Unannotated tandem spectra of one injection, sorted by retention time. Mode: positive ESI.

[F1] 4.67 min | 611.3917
611.3907 (0.24)
512.3197 (0.16)
498.3028 (0.23)
400.2355 (0.13)
399.2315 (0.55)
385.2160 (0.20)
354.2073 (0.12)
326.2317 (0.26)
312.2155 (0.11)
300.1578 (0.19)
287.1453 (0.16)
286.1420 (1.00)
272.1617 (0.28)
258.1453 (0.47)
253.2128 (0.10)
227.1574 (0.25)
214.1451 (0.11)
213.1415 (0.79)
199.1620 (0.18)
185.1444 (0.49)
159.0685 (0.62)
86.0652 (0.13)

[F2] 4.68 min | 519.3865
517.3485 (0.06)
500.3113 (0.04)
405.3302 (0.06)
388.3198 (0.04)
387.3171 (0.13)
338.2675 (0.03)
337.2625 (0.25)
185.0569 (0.05)
184.0526 (1.00)
165.1040 (0.03)
161.1103 (0.04)
159.0932 (0.04)
147.0930 (0.06)
135.0912 (0.04)
133.0747 (0.06)
124.9730 (0.03)
121.0743 (0.05)
109.0730 (0.03)
104.0779 (0.21)
95.0555 (0.05)
86.0644 (0.03)
81.0383 (0.05)

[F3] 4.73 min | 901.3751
901.3742 (1.00)
815.3344 (0.03)
797.3272 (0.03)
729.2954 (0.03)
711.2932 (0.03)
643.2584 (0.03)
625.2438 (0.06)
557.2186 (0.07)
539.2076 (0.09)
483.3027 (0.03)
482.3496 (0.06)
481.3440 (0.24)
481.2863 (0.03)
471.1835 (0.05)
454.1703 (0.03)
453.1684 (0.10)
443.2692 (0.09)
367.1248 (0.06)
338.2674 (0.03)
337.2638 (0.09)
281.0863 (0.05)
155.0471 (0.05)

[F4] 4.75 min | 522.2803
360.2658 (0.04)
351.2623 (0.04)
350.2583 (0.12)
338.2671 (0.25)
337.2633 (1.00)
263.2227 (0.09)
245.2116 (0.05)
184.0528 (0.15)
172.9993 (0.18)
154.9873 (0.16)
147.0921 (0.04)
135.0919 (0.05)
133.0745 (0.06)
123.0905 (0.05)
121.0742 (0.04)
109.0732 (0.07)
107.0570 (0.04)
106.0208 (0.13)
98.9541 (0.14)
95.0551 (0.10)
88.0083 (0.12)
81.0379 (0.05)

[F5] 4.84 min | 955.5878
953.5634 (0.04)
663.3740 (0.03)
662.3729 (0.07)
661.3701 (0.24)
648.3912 (0.05)
647.3894 (0.11)
544.3242 (0.03)
543.3239 (0.20)
542.3198 (0.64)
522.3401 (0.05)
521.3412 (0.28)
520.3370 (1.00)
502.3254 (0.05)
484.2498 (0.04)
483.2448 (0.26)
478.2888 (0.12)
351.1754 (0.03)
338.2677 (0.05)
337.2638 (0.15)
333.1631 (0.03)
184.0525 (0.23)
104.0778 (0.22)

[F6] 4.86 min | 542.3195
542.3209 (0.16)
540.3608 (0.05)
539.3350 (0.04)
526.3326 (0.03)
485.2541 (0.04)
484.2482 (0.35)
483.2457 (1.00)
439.2129 (0.03)
387.2413 (0.03)
359.2457 (0.03)
337.2625 (0.16)
195.0440 (0.03)
187.1267 (0.03)
184.0528 (0.64)
164.9688 (0.03)
149.1100 (0.03)
146.9575 (0.21)
124.9729 (0.04)
121.0748 (0.03)
105.0812 (0.04)
104.0781 (0.54)
86.0656 (0.06)

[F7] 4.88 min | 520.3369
520.3367 (0.14)
502.3259 (0.04)
337.2625 (0.03)
258.0949 (0.02)
185.0559 (0.06)
184.0527 (1.00)
124.9733 (0.06)
104.0780 (0.25)
86.0647 (0.05)

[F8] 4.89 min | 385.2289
269.2120 (0.28)
267.1966 (0.09)
199.1296 (0.08)
197.1126 (0.08)
185.1117 (0.19)
183.0960 (0.20)
173.1110 (0.20)
172.0986 (0.15)
171.0949 (1.00)
163.0892 (0.10)
161.1096 (0.17)
159.0931 (0.13)
157.0776 (0.18)
155.0616 (0.08)
147.0929 (0.11)
145.0767 (0.27)
143.0611 (0.22)
133.0746 (0.10)
131.0600 (0.14)
129.0436 (0.10)
123.0901 (0.09)
105.0408 (0.07)

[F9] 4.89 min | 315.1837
315.1831 (0.05)
313.2226 (0.05)
285.0766 (0.06)
284.0726 (0.26)
283.0782 (0.19)
282.0753 (1.00)
271.1911 (0.08)
215.1243 (0.04)
213.9897 (0.10)
213.1086 (0.06)
211.9926 (0.28)
199.0932 (0.06)
198.9781 (0.08)
197.9842 (0.04)
196.9801 (0.29)
188.0944 (0.05)
187.0911 (0.35)
175.0902 (0.07)
171.0585 (0.05)
149.0722 (0.06)
137.0348 (0.06)
131.0593 (0.04)

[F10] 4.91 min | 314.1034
285.0750 (0.03)
284.0726 (0.28)
283.0797 (0.13)
282.0754 (1.00)
271.1913 (0.02)
213.9914 (0.04)
211.9928 (0.17)
198.9774 (0.13)
197.9843 (0.04)
196.9802 (0.47)
187.0912 (0.02)
175.0904 (0.03)
149.0714 (0.02)
86.0649 (0.02)

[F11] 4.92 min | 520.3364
520.3381 (0.16)
518.3489 (0.06)
517.3460 (0.09)
502.3239 (0.05)
337.2622 (0.06)
185.0562 (0.05)
184.0524 (1.00)
159.0955 (0.02)
145.0769 (0.02)
133.0738 (0.02)
124.9733 (0.05)
104.0779 (0.23)
86.0647 (0.05)

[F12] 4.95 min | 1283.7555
864.4990 (0.02)
863.4989 (0.04)
461.2462 (0.03)
445.2415 (0.04)
444.2388 (0.25)
443.2350 (1.00)
423.2587 (0.03)
422.2552 (0.10)
421.2519 (0.14)
416.2062 (0.03)
415.2027 (0.12)
387.2457 (0.03)
326.2066 (0.02)
325.2032 (0.11)
304.2231 (0.02)
303.2199 (0.05)
287.2197 (0.05)
286.2155 (0.10)
285.2082 (0.03)
270.2157 (0.02)
269.2120 (0.05)
140.9911 (0.09)

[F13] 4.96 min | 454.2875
315.2666 (0.02)
314.2654 (0.21)
313.2621 (1.00)
283.2696 (0.03)
282.2662 (0.16)
239.2197 (0.03)
154.9864 (0.05)
109.0727 (0.03)
95.0549 (0.02)

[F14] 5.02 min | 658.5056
655.4691 (0.05)
655.4195 (0.03)
360.2044 (0.10)
359.2009 (0.73)
358.1978 (1.00)
357.1945 (0.72)
353.1890 (0.06)
341.1970 (0.03)
335.1791 (0.10)
331.1690 (0.08)
330.1649 (0.13)
329.1615 (0.10)
323.2077 (0.05)
321.2204 (0.14)
320.2165 (0.21)
319.2132 (0.18)
317.1672 (0.05)
304.2295 (0.03)
302.2051 (0.08)
301.2042 (0.14)
192.0874 (0.03)
191.0844 (0.06)

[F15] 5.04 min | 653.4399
359.2020 (0.04)
358.1977 (0.23)
357.1942 (1.00)
330.1656 (0.03)
329.1619 (0.14)
320.2164 (0.04)
319.2132 (0.19)
301.2025 (0.03)
191.0843 (0.05)

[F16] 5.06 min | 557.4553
557.4555 (1.00)
540.4476 (0.06)
539.4433 (0.09)
521.4346 (0.12)
331.2545 (0.05)
317.2360 (0.06)
303.2206 (0.07)
279.2180 (0.06)
201.1460 (0.06)
187.1279 (0.07)
175.1271 (0.10)
173.1106 (0.07)
161.1095 (0.13)
159.0939 (0.07)
147.0923 (0.07)
145.0768 (0.06)
135.0921 (0.06)
133.0753 (0.06)
131.0595 (0.06)
123.0899 (0.06)
119.0581 (0.12)
95.0556 (0.09)

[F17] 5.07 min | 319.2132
303.2187 (0.06)
265.1649 (0.40)
193.1394 (0.03)
187.1281 (0.03)
180.1254 (0.06)
179.1219 (1.00)
159.0934 (0.04)
149.0719 (0.04)
147.0927 (0.04)
145.0761 (0.04)
137.0707 (0.06)
135.0557 (0.08)
133.0758 (0.05)
131.0608 (0.03)
124.0580 (0.03)
123.0536 (0.48)
121.0739 (0.05)
119.0580 (0.04)
109.0726 (0.03)
109.0365 (0.10)
107.0574 (0.05)
95.0559 (0.06)

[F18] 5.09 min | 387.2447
270.2159 (0.17)
269.2122 (0.84)
227.1616 (0.06)
226.1542 (0.05)
213.1459 (0.11)
211.1302 (0.06)
199.1289 (0.19)
187.1275 (0.05)
185.1118 (0.09)
173.1107 (0.05)
171.0951 (0.06)
161.1097 (0.08)
159.0940 (0.09)
157.0780 (0.07)
147.0926 (0.10)
145.0768 (0.08)
143.0610 (0.05)
131.0596 (0.05)
124.0936 (0.10)
123.0900 (1.00)
109.0728 (0.11)
81.0379 (0.05)

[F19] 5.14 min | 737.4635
600.5063 (0.03)
599.5032 (0.10)
443.2346 (0.03)
319.2043 (0.02)
318.2011 (0.20)
317.1977 (1.00)

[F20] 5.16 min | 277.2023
277.2018 (0.34)
163.0900 (0.13)
161.1100 (0.21)
151.0871 (0.27)
149.1089 (0.19)
147.0923 (0.26)
135.0908 (0.34)
133.0756 (0.32)
131.0595 (0.14)
121.0741 (0.22)
119.0582 (0.28)
109.0719 (0.15)
107.0569 (0.72)
105.0408 (0.46)
105.0162 (0.14)
95.0555 (0.27)
95.0186 (0.18)
93.0391 (1.00)
91.0238 (0.42)
81.0376 (0.32)
79.0219 (0.60)
77.0054 (0.13)

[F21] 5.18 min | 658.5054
366.1306 (0.04)
365.1269 (0.20)
343.2142 (0.05)
321.2311 (0.07)
305.2310 (0.11)
304.2277 (0.52)
303.2207 (0.03)
289.2304 (0.02)
288.2275 (0.21)
287.2239 (1.00)
286.2158 (0.04)
275.2192 (0.03)
274.2153 (0.17)
273.2072 (0.03)
269.2124 (0.06)
173.1108 (0.05)
163.0890 (0.06)
159.0938 (0.02)
136.0990 (0.03)
135.0915 (0.02)
123.0899 (0.05)

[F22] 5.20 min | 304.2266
189.1083 (0.29)
173.1108 (0.19)
164.0973 (0.18)
163.0888 (0.37)
161.1089 (0.23)
151.0871 (0.32)
150.0796 (0.24)
149.0721 (0.45)
145.0763 (0.20)
136.0986 (0.40)
135.0924 (0.19)
135.0547 (0.25)
133.0742 (0.23)
131.0592 (0.19)
123.0900 (1.00)
121.0744 (0.51)
109.0728 (0.34)
107.0566 (0.46)
105.0410 (0.22)
95.0556 (0.23)
93.0398 (0.18)
81.0372 (0.20)

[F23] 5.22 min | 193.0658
178.0408 (0.39)
175.0540 (0.30)
165.0684 (0.16)
164.0236 (0.13)
163.0171 (1.00)
161.0375 (0.12)
160.0285 (0.42)
157.0416 (0.14)
149.0354 (0.12)
147.0555 (0.36)
147.0190 (0.12)
144.0320 (0.19)
137.0343 (0.46)
135.0181 (0.21)
132.0307 (0.56)
131.0226 (0.23)
117.0410 (0.16)
117.0044 (0.12)
115.0256 (0.34)
107.0204 (0.13)
104.0313 (0.15)
91.0250 (0.12)

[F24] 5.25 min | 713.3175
713.3260 (0.11)
711.4449 (0.28)
711.3986 (0.18)
710.4378 (0.10)
601.2626 (0.08)
574.4890 (0.36)
573.4866 (1.00)
489.2009 (0.07)
423.2648 (0.08)
421.2254 (0.19)
397.3215 (0.11)
377.1502 (0.08)
360.1412 (0.09)
359.1385 (0.22)
349.2271 (0.08)
317.1971 (0.11)
277.2015 (0.12)
265.0898 (0.29)
247.0788 (0.19)
184.0521 (0.15)
135.0163 (0.16)
109.0726 (0.07)

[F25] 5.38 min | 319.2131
319.2120 (1.00)
317.1984 (0.18)
265.1639 (0.17)
201.1451 (0.24)
179.1203 (0.66)
177.1079 (0.17)
161.1088 (0.17)
161.0733 (0.23)
159.0933 (0.34)
149.0735 (0.24)
147.0932 (0.20)
145.0772 (0.31)
135.0546 (0.45)
133.0797 (0.27)
123.0548 (0.70)
121.0732 (0.30)
119.0584 (0.21)
109.0722 (0.32)
109.0370 (0.18)
107.0560 (0.29)
105.0422 (0.22)
93.0397 (0.17)

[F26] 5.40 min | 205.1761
149.1093 (0.13)
135.0906 (0.07)
123.0895 (0.04)
123.0527 (0.02)
122.0788 (0.07)
121.0742 (1.00)
119.0581 (0.08)
109.0717 (0.05)
107.0571 (0.23)
106.0465 (0.03)
105.0409 (0.22)
105.0166 (0.05)
95.0554 (0.13)
95.0191 (0.03)
94.0426 (0.05)
93.0391 (0.73)
92.0278 (0.02)
91.0232 (0.17)
81.0374 (0.34)
79.0219 (0.17)
77.0061 (0.08)
67.0202 (0.02)

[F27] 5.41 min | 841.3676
841.3659 (1.00)
839.5494 (0.05)
730.3154 (0.08)
729.3130 (0.20)
618.2625 (0.10)
617.2563 (0.27)
583.2502 (0.04)
577.5094 (0.07)
506.2049 (0.12)
505.2010 (0.46)
472.1967 (0.05)
471.1941 (0.19)
394.1481 (0.15)
393.1448 (0.69)
360.1400 (0.07)
359.1375 (0.38)
282.0901 (0.08)
281.0862 (0.54)
248.0824 (0.04)
247.0785 (0.34)
184.0522 (0.17)
135.0162 (0.12)

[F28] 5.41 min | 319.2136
267.1952 (0.20)
256.2025 (0.19)
241.1819 (0.22)
215.1268 (0.21)
179.1211 (0.32)
175.0915 (0.21)
173.1099 (0.23)
159.0942 (0.22)
151.0884 (0.64)
149.0724 (0.29)
147.0926 (0.39)
137.0709 (0.23)
135.0907 (0.22)
135.0558 (0.21)
133.0751 (0.26)
123.0900 (1.00)
123.0527 (0.36)
119.0588 (0.24)
109.0730 (0.62)
109.0361 (0.19)
107.0567 (0.28)
95.0185 (0.28)

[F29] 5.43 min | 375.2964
375.2958 (0.99)
251.1627 (0.75)
250.1551 (0.94)
249.1486 (1.00)
249.0948 (0.16)
236.1379 (0.31)
235.1315 (0.66)
234.1219 (0.22)
223.1303 (0.47)
222.1237 (0.19)
221.1150 (0.20)
211.1295 (0.29)
209.1139 (0.41)
208.1071 (0.18)
197.1129 (0.21)
195.0974 (0.38)
193.0794 (0.14)
183.0943 (0.16)
169.0791 (0.14)
157.0774 (0.58)
155.0618 (0.14)
69.0352 (0.18)

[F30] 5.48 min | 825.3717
825.3715 (0.52)
714.3190 (0.09)
713.3167 (0.22)
695.3055 (0.07)
601.2607 (0.18)
584.2526 (0.08)
583.2508 (0.20)
490.2090 (0.09)
489.2053 (0.31)
472.1974 (0.14)
471.1944 (0.49)
378.1524 (0.08)
377.1488 (0.39)
360.1410 (0.18)
359.1375 (1.00)
266.0935 (0.08)
265.0903 (0.60)
248.0824 (0.11)
247.0786 (0.93)
184.0528 (0.07)
153.0287 (0.14)
135.0160 (0.35)

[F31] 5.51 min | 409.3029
409.3015 (0.73)
391.2906 (1.00)
337.1946 (0.81)
335.1757 (0.58)
317.1660 (0.79)
239.1618 (0.53)
223.1299 (0.68)
211.1305 (0.58)
197.1130 (0.88)
195.0978 (0.77)
185.1120 (0.59)
183.0961 (0.86)
173.1108 (0.58)
171.0942 (0.59)
169.0793 (0.66)
159.0934 (0.61)
157.0782 (0.92)
147.0937 (0.66)
145.0766 (0.74)
133.0758 (0.75)
107.0567 (0.54)
105.0401 (0.54)

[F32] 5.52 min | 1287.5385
1287.5377 (0.70)
858.5205 (0.05)
857.5231 (0.06)
823.3513 (0.08)
803.5432 (0.12)
802.5388 (0.19)
797.3243 (0.05)
782.5694 (0.07)
781.5577 (0.27)
780.5578 (0.54)
743.4726 (0.07)
740.5294 (0.07)
600.5048 (0.21)
599.5012 (0.29)
599.2389 (0.04)
577.5151 (0.05)
576.5078 (0.33)
575.5018 (0.72)
573.4838 (0.05)
185.0576 (0.04)
184.0533 (1.00)
155.0465 (0.07)

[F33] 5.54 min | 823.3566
823.3563 (1.00)
712.3051 (0.09)
711.3010 (0.23)
600.2498 (0.10)
599.2467 (0.35)
583.2499 (0.08)
488.1934 (0.12)
487.1903 (0.56)
472.1978 (0.08)
471.1940 (0.30)
435.2800 (0.10)
376.1365 (0.15)
375.1335 (0.75)
360.1411 (0.13)
359.1375 (0.75)
269.2122 (0.10)
264.0775 (0.06)
263.0746 (0.46)
248.0817 (0.12)
247.0786 (0.86)
184.0527 (0.05)
135.0163 (0.34)

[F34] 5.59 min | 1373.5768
1373.5713 (1.00)
803.5412 (0.04)
802.5387 (0.08)
797.3331 (0.04)
782.5588 (0.08)
781.5620 (0.22)
780.5591 (0.50)
771.3095 (0.03)
760.5120 (0.03)
740.5273 (0.05)
625.2427 (0.05)
600.5078 (0.13)
599.5045 (0.19)
576.5043 (0.12)
575.5019 (0.30)
387.1569 (0.03)
301.1143 (0.03)
241.0913 (0.03)
217.1408 (0.03)
185.0557 (0.03)
184.0529 (0.66)
155.0472 (0.14)

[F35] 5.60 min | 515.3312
515.3319 (1.00)
513.3478 (0.50)
513.3180 (0.44)
512.3352 (0.06)
474.3601 (0.08)
473.3571 (0.25)
457.3225 (0.13)
455.3436 (0.07)
443.2693 (0.09)
430.2598 (0.11)
429.2561 (0.25)
391.3110 (0.18)
321.2659 (0.27)
256.2472 (0.06)
219.0453 (0.33)
217.0300 (0.05)
187.1273 (0.06)
184.0537 (0.07)
159.0936 (0.05)
133.0744 (0.07)
123.0896 (0.05)
95.0568 (0.07)

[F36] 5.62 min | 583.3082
583.3073 (1.00)
581.3896 (0.03)
580.4518 (0.01)
580.3928 (0.02)
501.3717 (0.02)
484.2566 (0.06)
483.2539 (0.22)
471.2395 (0.03)
470.2404 (0.14)
469.2366 (0.61)
383.1972 (0.03)
370.1841 (0.05)
369.1806 (0.23)
356.1646 (0.04)
355.1622 (0.16)
269.1191 (0.01)
255.1041 (0.02)
173.1111 (0.02)
159.0933 (0.01)
147.0925 (0.01)
135.0900 (0.01)

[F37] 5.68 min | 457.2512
457.2490 (0.31)
455.3085 (0.28)
429.2169 (0.23)
205.1031 (0.21)
203.0900 (0.17)
201.1432 (0.16)
189.1432 (0.17)
187.1285 (0.21)
177.0688 (0.16)
175.1280 (0.16)
168.0803 (0.20)
165.0684 (1.00)
161.1086 (0.18)
159.0932 (0.22)
155.0081 (0.18)
147.0929 (0.19)
135.0925 (0.30)
133.0748 (0.19)
123.0896 (0.15)
121.0741 (0.25)
109.0727 (0.31)
95.0559 (0.24)

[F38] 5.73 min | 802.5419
802.5391 (0.94)
800.5279 (0.06)
799.5080 (0.08)
745.4727 (0.08)
744.4672 (0.29)
743.4649 (0.69)
621.4742 (0.10)
620.4731 (0.46)
619.4697 (1.00)
598.4891 (0.13)
597.4887 (0.35)
575.5050 (0.06)
467.2729 (0.06)
451.3073 (0.17)
450.3013 (0.16)
449.2976 (0.64)
447.2805 (0.06)
377.2561 (0.20)
243.0454 (0.06)
184.0523 (0.42)
146.9576 (0.99)
86.0649 (0.09)

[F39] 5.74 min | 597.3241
597.3238 (1.00)
595.4055 (0.03)
594.4269 (0.02)
498.2718 (0.04)
497.2688 (0.17)
485.2578 (0.03)
484.2565 (0.17)
483.2523 (0.68)
384.2001 (0.04)
383.1958 (0.18)
370.1837 (0.05)
369.1799 (0.25)
269.1222 (0.02)
255.1057 (0.02)

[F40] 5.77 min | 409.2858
409.2852 (1.00)
251.0300 (0.03)
243.1411 (0.02)
226.1318 (0.08)
225.1288 (0.69)
207.1165 (0.10)
199.1293 (0.02)
197.1111 (0.02)
183.0975 (0.02)
171.0947 (0.02)
159.0936 (0.01)
157.0788 (0.02)
148.9994 (0.06)

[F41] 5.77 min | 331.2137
331.2126 (1.00)
329.0898 (0.03)
269.2106 (0.03)
241.1789 (0.03)
199.1257 (0.03)
197.1147 (0.03)
161.1080 (0.05)
159.0932 (0.03)
151.0724 (0.11)
149.1092 (0.03)
148.9986 (0.03)
147.0937 (0.05)
147.0612 (0.03)
145.0762 (0.04)
143.0625 (0.03)
135.0899 (0.03)
133.0589 (0.04)
131.0566 (0.03)
121.0723 (0.04)
119.0586 (0.04)
93.0397 (0.03)
89.0282 (0.19)

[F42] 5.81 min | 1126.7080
1126.7070 (0.56)
1124.7502 (0.17)
1124.6953 (0.17)
1123.7316 (0.19)
1123.6809 (0.21)
843.4868 (0.35)
803.5408 (0.40)
802.5406 (0.66)
781.5594 (0.31)
780.5624 (0.48)
743.4597 (0.17)
714.4458 (0.45)
669.3431 (0.19)
631.4036 (0.21)
600.5078 (0.26)
599.4984 (0.57)
595.3723 (0.30)
576.5067 (0.20)
575.5005 (1.00)
532.3270 (0.18)
496.2999 (0.22)
184.0526 (0.85)

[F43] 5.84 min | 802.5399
429.2547 (0.02)
413.2508 (0.05)
412.2472 (0.30)
411.2438 (1.00)
359.1371 (0.03)
271.2280 (0.02)
247.0784 (0.03)
141.9944 (0.03)
140.9910 (0.52)

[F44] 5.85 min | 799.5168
429.2541 (0.03)
413.2504 (0.04)
412.2473 (0.26)
411.2439 (1.00)
272.2316 (0.03)
271.2281 (0.06)
141.9946 (0.02)
140.9910 (0.52)

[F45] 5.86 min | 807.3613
807.3625 (0.27)
805.5383 (0.06)
804.5466 (0.04)
696.3115 (0.07)
695.3066 (0.15)
621.4767 (0.04)
620.4751 (0.06)
584.2515 (0.08)
583.2513 (0.26)
472.1989 (0.16)
471.1957 (0.54)
421.3221 (0.05)
360.1404 (0.19)
359.1375 (1.00)
271.2281 (0.12)
248.0819 (0.11)
247.0783 (0.92)
184.0526 (0.35)
146.9575 (0.06)
135.0159 (0.33)
123.0896 (0.05)
113.0315 (0.04)

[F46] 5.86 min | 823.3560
823.3561 (1.00)
712.3025 (0.07)
711.3004 (0.21)
600.2461 (0.09)
599.2458 (0.29)
488.1944 (0.15)
487.1898 (0.53)
471.1956 (0.18)
437.2950 (0.20)
435.2859 (0.05)
433.2281 (0.11)
411.2431 (0.08)
376.1366 (0.16)
375.1334 (0.77)
360.1398 (0.07)
359.1372 (0.42)
271.2269 (0.12)
264.0779 (0.06)
263.0740 (0.37)
248.0829 (0.09)
247.0784 (0.48)
135.0160 (0.17)

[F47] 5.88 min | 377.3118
377.3124 (0.59)
375.2952 (0.18)
253.1787 (0.31)
252.1711 (0.66)
251.1635 (0.43)
250.1544 (0.16)
249.1485 (0.23)
237.1469 (0.35)
235.1319 (0.15)
225.1464 (0.20)
223.1301 (0.17)
211.1301 (0.30)
209.1129 (0.18)
199.1290 (0.17)
197.1128 (0.18)
195.0983 (0.21)
183.0958 (0.32)
159.0942 (0.42)
157.0780 (1.00)
83.0536 (0.18)
81.0378 (0.25)
69.0359 (0.28)

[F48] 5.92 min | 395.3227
375.2967 (0.69)
251.1632 (0.54)
250.1553 (0.57)
249.1475 (0.57)
235.1310 (0.31)
234.1217 (0.20)
227.1277 (0.24)
223.1305 (0.21)
211.1289 (0.27)
209.1137 (0.54)
197.1133 (0.40)
195.0970 (0.32)
183.0948 (0.25)
171.0943 (0.25)
159.0953 (0.41)
157.0778 (1.00)
155.0616 (0.55)
147.0932 (0.25)
109.0738 (0.25)
107.0573 (0.26)
95.0564 (0.34)
69.0352 (0.22)

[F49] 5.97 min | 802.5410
802.5392 (0.93)
800.5620 (0.05)
799.5112 (0.05)
745.4728 (0.08)
744.4680 (0.34)
743.4656 (0.66)
621.4804 (0.10)
620.4731 (0.44)
619.4697 (1.00)
599.4968 (0.05)
598.4935 (0.12)
597.4885 (0.30)
575.5004 (0.07)
465.2339 (0.03)
463.2169 (0.04)
411.2465 (0.04)
263.2203 (0.04)
185.0552 (0.05)
184.0523 (0.66)
146.9574 (0.99)
121.0743 (0.03)
86.0650 (0.11)

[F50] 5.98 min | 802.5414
802.5396 (1.00)
800.5275 (0.06)
799.5223 (0.08)
745.4731 (0.08)
744.4688 (0.33)
743.4655 (0.71)
621.4764 (0.09)
620.4738 (0.43)
619.4700 (0.97)
598.4923 (0.13)
597.4869 (0.30)
575.5024 (0.06)
471.1967 (0.04)
465.2345 (0.04)
463.2194 (0.04)
359.1366 (0.06)
247.0792 (0.04)
184.0526 (0.42)
164.9690 (0.03)
147.9613 (0.03)
146.9573 (0.86)
86.0643 (0.10)

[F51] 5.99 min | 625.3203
625.3187 (0.06)
623.4479 (0.04)
623.0320 (0.23)
622.0297 (1.00)
558.0147 (0.04)
540.0049 (0.13)
511.2480 (0.05)
477.9852 (0.04)
475.9898 (0.02)
455.9810 (0.03)
415.9668 (0.02)
413.9701 (0.02)
411.1919 (0.02)
393.9630 (0.03)

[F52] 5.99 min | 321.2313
321.2312 (0.25)
319.1842 (0.04)
265.1654 (0.24)
180.1275 (0.12)
179.1214 (1.00)
161.1107 (0.04)
149.0749 (0.04)
147.0934 (0.05)
137.0722 (0.05)
135.0564 (0.06)
133.0754 (0.04)
123.0526 (0.37)
121.0739 (0.05)
119.0578 (0.05)
109.0715 (0.07)
109.0367 (0.07)
105.0412 (0.06)
97.0707 (0.03)
95.0543 (0.09)
93.0395 (0.04)
91.0247 (0.03)
81.0384 (0.05)

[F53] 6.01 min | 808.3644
808.3640 (0.38)
696.3094 (0.07)
695.3058 (0.19)
584.2534 (0.09)
583.2502 (0.29)
473.2006 (0.03)
472.1978 (0.15)
471.1944 (0.60)
361.1435 (0.03)
360.1407 (0.19)
359.1374 (1.00)
248.0820 (0.10)
247.0784 (0.82)
135.0161 (0.26)

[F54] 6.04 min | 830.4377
830.4366 (0.24)
575.5027 (0.07)
226.0977 (0.02)
225.0945 (0.15)
207.0824 (0.10)
189.0704 (0.03)
184.0527 (0.03)
179.0851 (0.02)
158.0947 (0.04)
114.0352 (0.07)
113.0316 (1.00)
95.0189 (0.18)
71.0155 (0.03)

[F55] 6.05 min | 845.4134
225.0944 (0.10)
207.0830 (0.11)
189.0708 (0.05)
179.0853 (0.03)
161.0732 (0.03)
114.0351 (0.07)
113.0316 (1.00)
95.0188 (0.15)

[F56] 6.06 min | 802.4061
743.4654 (0.04)
695.3058 (0.17)
620.4749 (0.02)
619.4686 (0.05)
584.2542 (0.03)
583.2505 (0.27)
472.1978 (0.05)
471.1946 (0.55)
360.1411 (0.07)
359.1377 (1.00)
248.0820 (0.05)
247.0785 (0.89)
225.0947 (0.08)
207.0827 (0.08)
189.0703 (0.04)
184.0529 (0.04)
146.9575 (0.05)
135.0163 (0.29)
114.0353 (0.05)
113.0317 (0.85)
95.0190 (0.16)
71.0153 (0.02)

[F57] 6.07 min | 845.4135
843.5467 (0.04)
599.5027 (0.03)
575.5002 (0.03)
449.2594 (0.06)
443.2352 (0.03)
437.3391 (0.15)
436.3343 (0.71)
430.2567 (0.12)
429.2558 (0.34)
428.2419 (0.03)
427.2421 (0.03)
251.0623 (0.06)
247.0336 (0.06)
225.0954 (0.11)
207.0825 (0.14)
189.0709 (0.06)
184.0523 (0.34)
179.0857 (0.04)
159.0926 (0.03)
114.0346 (0.09)
113.0318 (1.00)
95.0187 (0.18)

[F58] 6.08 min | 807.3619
807.3610 (0.62)
696.3111 (0.05)
695.3059 (0.17)
584.2537 (0.08)
583.2504 (0.26)
473.2027 (0.02)
472.1987 (0.14)
471.1945 (0.54)
361.1435 (0.02)
360.1414 (0.20)
359.1373 (1.00)
248.0824 (0.12)
247.0785 (0.97)
184.0519 (0.02)
146.9576 (0.02)
135.0163 (0.30)
113.0318 (0.04)

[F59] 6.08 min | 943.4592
943.4578 (1.00)
941.6052 (0.01)
941.5469 (0.01)
940.6033 (0.01)
939.5994 (0.01)
599.5018 (0.01)
575.5003 (0.01)
547.3302 (0.01)
497.2347 (0.01)
483.3378 (0.01)
483.2117 (0.01)
449.2635 (0.01)
411.1897 (0.01)
397.1754 (0.01)
347.1374 (0.02)
346.1315 (0.19)
346.0887 (0.01)
345.1145 (0.01)
344.1161 (0.03)
287.2274 (0.01)
184.0518 (0.01)
157.0627 (0.01)

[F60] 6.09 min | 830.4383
830.4349 (0.19)
828.5435 (0.06)
757.6320 (0.05)
576.5059 (0.14)
575.5022 (1.00)
505.4224 (0.09)
487.4071 (0.09)
429.2550 (0.07)
427.2426 (0.14)
263.2202 (0.07)
253.2016 (0.06)
235.1902 (0.08)
225.0940 (0.13)
207.0833 (0.11)
184.0531 (0.65)
135.0911 (0.05)
123.0896 (0.07)
114.0360 (0.07)
113.0315 (0.72)
109.0737 (0.05)
95.0563 (0.04)
95.0187 (0.18)

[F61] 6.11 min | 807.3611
807.3613 (0.61)
805.5496 (0.04)
697.3166 (0.05)
696.3109 (0.06)
695.3059 (0.14)
620.4734 (0.05)
585.2649 (0.07)
584.2535 (0.08)
583.2512 (0.25)
473.2089 (0.11)
472.1985 (0.13)
471.1952 (0.55)
361.1524 (0.14)
360.1407 (0.20)
359.1375 (1.00)
249.0939 (0.12)
248.0815 (0.12)
247.0783 (0.94)
184.0530 (0.06)
146.9574 (0.06)
135.0162 (0.27)
113.0318 (0.08)

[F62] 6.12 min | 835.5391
835.5485 (0.03)
833.5624 (0.03)
833.4589 (0.03)
832.5840 (0.02)
832.4559 (0.07)
577.5081 (0.09)
576.5056 (0.42)
575.5026 (1.00)
313.2634 (0.04)
263.2223 (0.05)
239.2209 (0.05)
237.0469 (0.02)
227.1103 (0.09)
184.0528 (0.08)
123.0898 (0.03)
113.0318 (0.18)
109.0724 (0.03)
95.0559 (0.04)
95.0192 (0.05)

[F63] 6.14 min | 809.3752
809.3754 (0.41)
807.3607 (0.50)
697.3206 (0.10)
696.3099 (0.05)
695.3053 (0.12)
585.2648 (0.14)
584.2533 (0.07)
583.2505 (0.22)
474.2121 (0.07)
473.2097 (0.26)
472.1990 (0.15)
471.1942 (0.54)
362.1558 (0.08)
361.1528 (0.38)
360.1405 (0.19)
359.1372 (1.00)
250.0969 (0.04)
249.0941 (0.30)
248.0817 (0.12)
247.0782 (0.96)
184.0521 (0.10)
135.0160 (0.31)

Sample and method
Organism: Atheniella aurantiidisca
Acquired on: impact HD
Extract: methanol
Setting: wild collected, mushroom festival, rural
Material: mushroom fruiting body tissue
Data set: Mount Pisgah Mushrooms 2019 Samples
Keywords: Mushrooms, Mount Pisgah
MassIVE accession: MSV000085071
